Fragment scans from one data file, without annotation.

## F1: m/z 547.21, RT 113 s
[52.10, 86], [126.06, 108], [126.96, 88], [133.28, 96], [159.04, 999], [161.11, 93], [220.05, 192], [380.84, 94], [388.13, 122]

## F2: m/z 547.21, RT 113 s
[62.20, 27], [159.04, 137], [185.04, 37], [215.01, 93], [215.04, 112], [384.15, 40], [385.16, 245], [388.14, 34], [403.16, 43], [547.21, 999]

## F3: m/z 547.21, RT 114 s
[74.34, 215], [83.95, 221], [84.14, 207], [85.06, 207], [86.70, 218], [99.05, 202], [127.10, 214], [159.04, 999], [220.05, 329]

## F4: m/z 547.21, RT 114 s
[54.03, 707], [59.71, 671], [60.92, 850], [63.72, 736], [76.72, 996], [212.86, 828], [220.05, 999], [488.46, 848], [509.27, 934]

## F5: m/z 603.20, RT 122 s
[69.93, 84], [137.06, 152], [153.05, 117], [157.06, 83], [175.04, 999], [220.05, 130], [428.80, 78], [441.15, 136], [486.42, 78], [517.21, 83]

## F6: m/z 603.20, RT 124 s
[55.11, 725], [58.29, 744], [60.08, 678], [65.87, 713], [105.19, 654], [162.60, 669], [180.07, 678], [220.07, 999], [228.43, 657], [330.80, 727]

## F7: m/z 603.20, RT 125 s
[106.19, 707], [116.40, 735], [135.98, 692], [148.35, 636], [175.04, 819], [220.06, 779], [364.41, 683], [454.32, 806], [522.29, 802], [603.21, 999]

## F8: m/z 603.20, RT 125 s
[94.11, 36], [130.87, 29], [214.79, 69], [214.82, 221], [304.24, 38], [317.85, 30], [398.16, 27], [441.15, 215], [603.20, 999]

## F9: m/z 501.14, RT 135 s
[121.03, 999], [143.33, 68], [149.02, 284], [167.63, 66], [219.06, 65], [220.05, 100], [249.95, 70], [345.05, 69]

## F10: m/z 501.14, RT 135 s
[66.97, 78], [69.03, 141], [105.37, 88], [111.04, 93], [121.03, 999], [125.27, 74], [162.43, 90], [216.37, 96], [220.05, 129], [245.57, 77]

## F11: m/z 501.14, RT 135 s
[121.03, 999], [149.02, 819], [215.25, 431], [215.28, 143], [219.06, 547], [304.25, 90], [305.06, 176], [340.81, 95], [375.10, 134], [501.14, 167]

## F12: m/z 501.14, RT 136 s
[61.42, 95], [65.65, 96], [106.42, 101], [121.03, 999], [130.43, 104], [132.71, 111], [149.02, 438], [191.09, 102], [207.00, 97], [220.05, 135]
